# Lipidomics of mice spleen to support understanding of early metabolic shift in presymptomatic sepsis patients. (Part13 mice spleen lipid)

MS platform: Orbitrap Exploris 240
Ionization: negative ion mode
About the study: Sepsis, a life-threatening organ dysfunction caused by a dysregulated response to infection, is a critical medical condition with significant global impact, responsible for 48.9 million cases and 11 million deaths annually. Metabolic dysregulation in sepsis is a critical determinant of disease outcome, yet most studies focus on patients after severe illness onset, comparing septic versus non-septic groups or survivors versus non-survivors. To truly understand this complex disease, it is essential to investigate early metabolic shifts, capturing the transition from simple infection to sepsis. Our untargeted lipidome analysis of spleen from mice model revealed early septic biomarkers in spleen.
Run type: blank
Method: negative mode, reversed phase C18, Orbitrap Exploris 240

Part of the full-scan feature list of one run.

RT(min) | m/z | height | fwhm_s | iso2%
6.57 | 808.533 | 1.1e5 | 7 | -
6.58 | 740.546 | 1.0e6 | 8 | 11
6.58 | 553.233 | 5.7e5 | 7 | 91
6.58 | 563.261 | 1.3e5 | 7 | -
6.58 | 491.359 | 5.7e4 | 9 | -
6.59 | 259.816 | 8.6e4 | 511 | -
6.59 | 739.539 | 7.9e4 | 6 | -
6.59 | 597.240 | 6.3e4 | 6 | -
6.60 | 557.227 | 1.6e5 | 7 | -
6.61 | 565.259 | 9.2e4 | 6 | -
6.61 | 576.239 | 8.4e4 | 8 | -
6.61 | 352.854 | 7.3e4 | 9 | -
6.61 | 225.798 | 6.7e4 | 9 | -
6.61 | 252.927 | 6.6e4 | 11 | -
6.61 | 578.237 | 6.5e4 | 7 | -
6.61 | 227.894 | 6.0e4 | 23 | -
6.62 | 599.238 | 6.9e4 | 7 | -
6.64 | 223.839 | 1.0e5 | 474 | -
6.72 | 217.850 | 5.8e4 | 43 | -
6.77 | 219.862 | 5.8e4 | 3 | -
6.82 | 263.852 | 5.9e4 | 219 | -
6.84 | 220.845 | 6.5e4 | 53 | -
7.00 | 850.624 | 8.3e4 | 9 | -
7.01 | 782.637 | 8.4e5 | 9 | 13
7.01 | 912.594 | 6.0e4 | 7 | -
7.94 | 341.913 | 7.1e4 | 135 | -
8.04 | 1030.092 | 1.4e5 | 7 | -
8.04 | 951.233 | 6.3e4 | 10 | 68
8.05 | 1032.091 | 1.8e5 | 7 | 57
8.05 | 1022.197 | 1.5e5 | 8 | 42
8.05 | 1021.196 | 1.5e5 | 7 | -
8.05 | 1042.120 | 9.2e4 | 9 | -
8.05 | 1040.122 | 7.2e4 | 8 | -
8.12 | 512.166 | 9.7e4 | 17 | -
8.12 | 616.224 | 7.7e4 | 122 | 83
8.12 | 349.944 | 6.6e4 | 136 | -
8.13 | 219.845 | 6.8e5 | 752 | -
8.13 | 310.905 | 6.1e4 | 21 | -
8.14 | 867.597 | 5.7e4 | 10 | -
8.15 | 221.842 | 5.0e5 | 753 | -
8.15 | 273.827 | 7.6e4 | 31 | -
8.16 | 299.002 | 2.5e5 | 652 | -
8.16 | 261.892 | 2.3e5 | 417 | -
8.16 | 265.850 | 6.4e4 | 40 | -
8.17 | 797.604 | 3.2e6 | 9 | 14
8.17 | 927.561 | 2.0e5 | 10 | -
8.17 | 607.328 | 1.1e5 | 15 | -
8.17 | 789.575 | 6.3e4 | 7 | -
8.17 | 881.565 | 5.9e4 | 5 | -
8.17 | 1063.537 | 5.7e4 | 10 | -
8.18 | 796.597 | 2.4e5 | 9 | -
8.18 | 995.548 | 1.3e5 | 9 | -
8.18 | 787.575 | 1.3e5 | 10 | -
8.18 | 933.578 | 1.2e5 | 9 | -
8.19 | 865.591 | 3.4e5 | 10 | -
8.20 | 257.819 | 2.3e5 | 743 | -
8.20 | 255.822 | 2.3e5 | 744 | -
8.20 | 346.018 | 1.1e5 | 24 | -
8.20 | 928.564 | 1.0e5 | 9 | -
8.20 | 849.566 | 6.7e4 | 9 | -
8.21 | 788.578 | 6.2e4 | 11 | -
8.27 | 308.908 | 9.5e4 | 436 | -
8.29 | 352.853 | 1.5e5 | 3 | -
8.29 | 212.911 | 1.2e5 | 5 | -
8.29 | 420.841 | 6.4e4 | 5 | -
8.33 | 225.798 | 7.4e4 | 5 | -
8.42 | 352.853 | 2.8e5 | 3 | -
8.42 | 212.911 | 2.5e5 | 3 | -
8.42 | 231.932 | 2.2e5 | 3 | -
8.42 | 361.889 | 1.4e5 | 3 | -
8.42 | 225.798 | 1.4e5 | 3 | -
8.42 | 227.796 | 1.2e5 | 5 | -
8.42 | 227.894 | 8.2e4 | 3 | -
8.42 | 390.872 | 6.5e4 | 5 | -
8.42 | 429.876 | 6.1e4 | 5 | -
8.42 | 367.906 | 6.0e4 | 3 | -
8.80 | 709.552 | 1.7e5 | 9 | 12
8.89 | 339.916 | 7.1e4 | 136 | -
8.89 | 212.911 | 5.8e4 | 3 | -
9.07 | 218.817 | 1.1e5 | 56 | -
9.07 | 228.846 | 1.1e5 | 358 | -
9.07 | 230.843 | 7.7e4 | 29 | -
9.11 | 288.936 | 2.3e5 | 786 | -
9.12 | 248.900 | 1.1e5 | 481 | -
9.13 | 638.834 | 1.0e5 | 250 | -
9.14 | 508.876 | 1.5e5 | 629 | -
9.14 | 421.226 | 1.4e5 | 10 | -
9.14 | 491.359 | 7.9e4 | 9 | -
9.14 | 326.188 | 7.4e4 | 15 | -
9.14 | 706.821 | 6.3e4 | 20 | -
9.15 | 297.153 | 1.7e5 | 12 | -
9.15 | 312.172 | 8.6e4 | 11 | -
9.15 | 654.808 | 5.7e4 | 10 | -
9.16 | 249.978 | 5.7e5 | 3 | -
9.16 | 235.926 | 5.6e5 | 3 | -
9.16 | 239.949 | 4.5e5 | 3 | -
9.16 | 225.897 | 4.4e5 | 3 | -
9.16 | 229.920 | 3.5e5 | 15 | -
9.16 | 352.853 | 2.4e5 | 5 | -
9.16 | 231.918 | 2.4e5 | 12 | -
